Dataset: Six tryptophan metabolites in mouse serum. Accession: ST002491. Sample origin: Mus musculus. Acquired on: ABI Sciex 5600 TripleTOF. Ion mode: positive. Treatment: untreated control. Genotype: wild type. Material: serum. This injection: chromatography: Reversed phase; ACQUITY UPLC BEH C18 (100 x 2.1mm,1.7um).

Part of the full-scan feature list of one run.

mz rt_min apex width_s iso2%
588.3117 13.90 1.8e3 33 -
544.3404 13.94 1.4e6 10 7
478.2934 13.94 1.7e5 7 4
566.3223 13.94 6.7e4 12 -
560.2988 13.94 1.2e4 14 -
819.9670 13.94 8.2e3 14 -
551.3164 13.94 5.9e3 12 -
563.3113 13.94 3.6e3 14 -
572.2965 13.94 3.5e3 19 -
806.9644 13.94 3.3e3 14 -
520.3399 13.98 4.7e6 10 6
542.3227 13.98 2.1e5 12 -
548.2999 13.98 2.8e4 7 -
808.4687 13.98 1.9e4 14 -
539.3134 13.98 1.4e4 17 -
519.6951 13.98 1.1e4 14 -
798.9792 13.98 9.3e3 21 -
536.3369 13.98 5.7e3 10 -
412.2092 13.98 5.0e3 21 -
532.3297 13.98 4.5e3 19 -
546.7989 13.98 3.8e3 17 -
279.6474 14.02 1.3e4 19 -
288.6347 14.02 1.2e4 14 -
624.4458 14.02 8.2e3 10 -
531.3253 14.02 7.6e3 17 -
289.6321 14.02 6.1e3 19 -
801.9937 14.02 5.8e3 7 -
547.3007 14.02 5.5e3 14 -
559.2984 14.02 5.4e3 19 -
778.5379 14.02 5.3e3 40 23
271.6588 14.02 5.1e3 17 -
678.4636 14.02 4.1e3 21 -
658.3724 14.06 2.1e3 19 -
570.3568 14.10 2.4e5 7 7
528.3101 14.10 5.4e4 14 -
700.4564 14.10 2.2e3 12 -
509.3433 14.14 2.4e4 14 -
530.3209 14.14 1.4e4 10 -
636.3888 14.14 5.7e3 33 -
327.2313 14.14 4.5e3 12 -
935.5328 14.14 2.2e3 12 -
566.4593 14.14 1.9e3 12 -
496.3398 14.18 2.1e6 10 5
518.3222 14.18 1.8e5 10 -
508.3399 14.18 3.9e4 14 -
524.3006 14.18 2.1e4 7 -
494.7662 14.18 1.4e4 7 -
267.6473 14.18 1.0e4 7 -
478.3296 14.18 8.3e3 7 -
527.3215 14.18 7.1e3 12 -
297.1475 14.18 6.2e3 7 -
276.6340 14.18 5.8e3 7 -
240.1009 14.18 3.9e3 14 -
468.3435 14.18 3.4e3 10 -
536.3912 14.18 2.2e3 12 -
600.2666 14.18 2.2e3 12 -
506.3621 14.22 5.7e3 7 -
586.3075 14.22 4.6e3 12 -
846.5489 14.22 3.6e3 14 -
581.3632 14.22 2.1e3 17 -
367.2710 14.22 1.8e3 10 -
701.5604 14.26 5.0e3 19 -
650.4036 14.26 3.6e3 21 -
365.1345 14.26 3.3e3 12 -
480.3457 14.26 2.6e3 14 -
633.9273 14.26 2.4e3 10 -
704.4170 14.26 2.2e3 14 -
546.3562 14.30 9.6e5 7 5
568.3388 14.30 1.2e5 7 -
504.3096 14.30 4.5e4 12 -
442.3392 14.30 1.8e3 19 -
335.1264 14.34 5.7e3 12 -
536.8942 14.34 2.0e3 17 -
454.2934 14.38 8.7e4 10 6
600.4450 14.38 1.3e4 17 -
476.2773 14.38 3.7e3 14 -
571.3650 14.38 3.1e3 21 -
496.3389 14.41 4.9e6 10 6
991.6726 14.41 2.8e6 10 -
993.6814 14.41 5.0e5 12 -
494.7672 14.41 4.1e4 10 -
524.3002 14.41 2.9e4 12 -
478.3288 14.41 2.1e4 10 -
515.3135 14.41 2.0e4 17 -
527.3219 14.41 9.1e3 12 -
276.6335 14.41 7.9e3 12 -
534.2958 14.41 3.6e3 17 -
518.3217 14.45 2.4e5 14 8
522.3555 14.45 2.3e5 10 -
267.6464 14.45 9.0e3 14 -
600.4392 14.45 4.5e3 12 -
786.4746 14.45 3.3e3 17 -
399.2502 14.49 1.1e4 10 -
421.2330 14.49 5.4e3 10 -
537.3085 14.49 3.0e3 21 -
934.5280 14.49 2.8e3 40 -
662.4095 14.49 2.6e3 14 -
534.3536 14.49 2.6e3 17 -
309.2271 14.49 1.9e3 31 -
395.2195 14.53 1.7e4 12 47
257.2476 14.53 6.8e3 12 -
676.4195 14.53 5.2e3 12 25
822.5590 14.53 2.1e3 12 -
568.3365 14.57 1.0e4 10 -
547.3575 14.57 9.8e3 14 -
239.2363 14.57 2.4e3 12 -
612.3253 14.61 4.1e3 17 -
594.3775 14.61 3.9e3 14 -
606.3785 14.61 3.6e3 14 -
544.3380 14.65 2.2e5 12 -
480.3085 14.65 6.7e4 10 5
625.4552 14.65 4.1e4 7 -
540.3664 14.65 1.7e4 7 -
288.6405 14.65 4.3e3 19 -
554.3437 14.65 3.5e3 10 -
578.2750 14.65 2.9e3 17 -
469.1864 14.65 2.2e3 12 -
606.3087 14.65 2.1e3 17 -
522.3553 14.69 3.5e6 10 5
550.3162 14.69 3.1e4 10 -
520.7012 14.69 1.6e4 7 -
541.3302 14.69 1.6e4 10 -
289.6421 14.69 1.5e4 14 -
280.6553 14.69 1.3e4 10 -
802.5071 14.69 1.3e4 7 -
290.6402 14.69 6.8e3 12 -
549.3150 14.69 6.1e3 14 -
272.6674 14.69 6.0e3 10 -
534.3423 14.69 5.2e3 12 -
794.5165 14.69 5.1e3 12 -
538.3534 14.69 4.3e3 10 -
547.3466 14.69 3.3e3 10 -
624.2791 14.69 3.0e3 14 -
561.3138 14.69 2.2e3 10 -
288.1422 14.69 1.8e3 12 -
626.2778 14.69 1.8e3 10 -
530.3211 14.69 1.8e3 14 -
480.3454 14.73 1.9e4 7 -
572.3743 14.73 1.2e4 10 -
438.3005 14.73 7.9e3 10 -
560.3129 14.73 3.0e3 21 -
543.3998 14.73 2.9e3 17 -
527.4036 14.73 1.8e3 17 -
504.3431 14.77 2.3e4 10 -
678.4337 14.77 3.3e3 17 -
562.3052 14.77 2.6e3 14 -
482.3603 14.81 8.5e4 7 -
624.3813 14.81 1.9e3 19 -
465.2830 14.85 1.8e3 10 -
717.5549 14.93 3.1e3 36 20
716.4499 14.93 2.1e3 33 -
609.3399 14.97 5.4e3 7 -
548.3702 15.01 1.2e5 7 5
506.3242 15.01 5.4e3 7 12
333.2793 15.01 2.7e3 14 -
570.3525 15.05 2.3e4 7 6
464.3120 15.05 3.0e3 12 -
510.3548 15.09 3.6e5 10 5
532.3372 15.09 7.5e4 10 5
508.3764 15.09 4.4e4 10 -
530.3578 15.09 9.8e3 10 -
468.3083 15.09 5.1e3 12 -
274.6549 15.09 4.2e3 14 -
283.6415 15.09 3.5e3 14 -
594.3759 15.09 1.8e3 10 -
590.3817 15.13 3.6e4 7 8
612.3629 15.13 9.3e3 7 -
284.2952 15.13 7.2e3 14 -
527.3048 15.25 1.9e3 10 -
570.2824 15.37 2.3e3 19 -
536.3714 15.40 1.5e4 12 8
331.2178 15.40 2.2e3 17 -
608.4649 15.44 1.1e4 26 10
558.3531 15.44 4.0e3 14 -
277.2166 15.48 8.8e3 10 -
353.2694 15.48 7.5e3 10 -
375.2513 15.48 5.6e3 10 -
630.4469 15.48 5.2e3 14 -
346.2621 15.48 3.1e3 7 -
844.5312 15.48 2.7e3 24 -
321.2401 15.48 2.0e3 24 -
684.4245 15.48 1.9e3 14 -
283.2637 15.52 6.5e4 17 -
265.2533 15.52 3.0e4 17 -
380.2102 15.52 1.1e4 17 49
339.1846 15.52 4.0e3 19 47
247.2423 15.52 3.4e3 17 -
618.4268 15.52 2.7e3 17 -
672.4215 15.52 2.6e3 10 -
822.5548 15.52 2.1e3 31 -
337.2334 15.52 2.1e3 17 -
327.2264 15.52 1.8e3 17 -
482.3248 15.56 2.1e4 7 -
675.5433 15.56 6.4e3 29 -
902.5414 15.56 3.1e3 29 -
504.3084 15.56 2.1e3 17 -
524.3717 15.60 1.1e6 10 4
546.3537 15.60 2.1e5 10 6
281.6642 15.60 8.2e3 12 -
614.3428 15.60 5.9e3 12 -
